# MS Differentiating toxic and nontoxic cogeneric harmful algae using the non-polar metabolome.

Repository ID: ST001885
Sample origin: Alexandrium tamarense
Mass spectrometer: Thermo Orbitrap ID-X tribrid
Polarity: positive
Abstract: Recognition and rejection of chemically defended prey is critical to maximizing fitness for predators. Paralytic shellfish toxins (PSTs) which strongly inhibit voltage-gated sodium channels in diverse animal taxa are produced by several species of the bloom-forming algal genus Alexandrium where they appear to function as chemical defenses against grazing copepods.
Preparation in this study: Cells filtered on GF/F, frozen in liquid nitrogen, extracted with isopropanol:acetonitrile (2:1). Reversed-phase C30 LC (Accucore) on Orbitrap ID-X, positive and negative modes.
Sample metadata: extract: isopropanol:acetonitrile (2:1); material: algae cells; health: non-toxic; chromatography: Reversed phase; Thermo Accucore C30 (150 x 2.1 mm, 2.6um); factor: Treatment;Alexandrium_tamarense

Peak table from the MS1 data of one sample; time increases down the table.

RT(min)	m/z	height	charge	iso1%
2.32	790.547	6.9e5	1	71
2.32	387.311	6.1e5	-	-
2.32	506.849	5.8e5	2	45
2.32	422.348	5.4e5	-	-
2.32	993.598	4.7e5	1	35
2.32	742.421	4.4e5	-	-
2.32	997.550	3.8e5	1	79
2.32	886.604	3.6e5	1	59
2.32	940.569	3.5e5	1	53
2.33	838.547	2.0e6	1	63
2.33	862.604	9.2e5	-	-
2.33	537.375	7.8e5	2	48
2.33	908.625	6.7e5	1	61
2.33	872.589	6.5e5	1	71
2.33	890.599	5.9e5	-	-
2.33	830.541	3.7e5	-	-
2.34	629.347	2.6e6	1	48
2.34	848.588	1.6e6	-	-
2.34	734.463	1.0e6	1	50
2.34	776.510	9.2e5	1	71
2.34	790.526	6.2e5	1	44
2.34	879.602	5.7e5	-	-
2.34	515.362	4.5e5	2	69
2.34	589.429	3.7e5	-	-
2.35	910.604	2.0e6	1	49
2.35	728.510	1.9e6	1	48
2.35	734.520	1.0e6	1	55
2.35	706.489	9.0e5	1	46
2.35	400.426	8.2e5	1	30
2.35	938.635	6.7e5	1	67
2.35	942.630	5.7e5	1	60
2.35	968.665	5.4e5	1	40
2.35	354.337	4.8e5	-	-
2.35	776.531	3.9e5	-	-
2.35	414.442	3.7e5	-	-
2.35	777.534	3.6e5	1	54
2.36	861.592	9.3e5	-	-
2.36	880.613	6.8e5	1	55
2.36	545.402	6.3e5	-	-
2.36	898.562	3.7e5	-	-
2.36	336.326	3.6e5	-	-
2.37	966.703	1.7e6	1	52
2.37	431.384	1.4e6	1	27
2.37	906.672	4.6e5	-	-
2.37	807.556	4.5e5	-	-
2.38	848.588	1.7e6	-	-
2.38	720.505	9.6e5	1	64
2.38	878.599	9.0e5	-	-
2.38	980.719	6.6e5	1	72
2.38	862.646	6.6e5	-	-
2.38	836.586	5.6e5	1	45
2.38	429.405	3.8e5	-	-
2.39	748.407	2.7e6	1	31
2.39	501.376	1.7e6	1	26
2.39	668.473	8.7e5	1	40
2.39	748.535	7.4e5	1	43
2.39	792.561	6.7e5	1	62
2.39	928.614	5.6e5	1	48
2.39	374.306	5.6e5	-	-
2.39	880.578	5.2e5	-	-
2.39	173.448	4.0e5	-	-
2.39	849.476	3.4e5	-	-
2.39	452.395	2.8e6	1	31
2.39	844.521	8.0e5	1	51
2.39	800.516	7.9e5	-	-
2.39	818.620	7.6e5	1	43
2.39	826.510	4.5e5	1	42
2.39	836.471	3.7e5	1	69
2.39	474.379	3.4e5	-	-
2.40	457.350	2.7e6	1	25
2.40	703.588	2.5e6	-	-
2.40	896.556	2.3e6	1	40
2.40	864.583	1.9e6	1	51
2.40	924.619	1.7e6	1	61
2.40	683.543	1.4e6	1	51
2.40	427.195	1.4e6	1	21
2.40	1360.070	9.6e5	1	54
2.40	722.520	9.4e5	1	34
2.40	820.482	9.2e5	1	51
2.40	348.311	8.4e5	-	-
2.40	340.394	8.1e5	-	-
2.40	974.656	7.9e5	1	55
2.40	798.536	6.2e5	-	-
2.40	798.500	5.4e5	-	-
2.40	415.237	4.3e5	-	-
2.40	379.263	4.2e5	-	-
2.40	854.577	3.9e5	1	77
2.40	940.614	3.8e5	-	-
2.40	357.281	3.7e5	-	-
2.40	373.311	3.7e5	-	-
2.40	775.471	3.7e5	-	-
2.40	612.447	3.6e5	-	-
2.40	823.576	3.4e5	-	-
2.40	804.517	3.3e5	-	-
2.40	1021.806	3.3e5	-	-
2.40	626.484	3.3e5	-	-
2.41	685.577	2.8e6	-	-
2.41	848.588	2.6e6	1	57
2.41	331.284	2.1e6	1	16
2.41	374.307	1.9e6	1	24
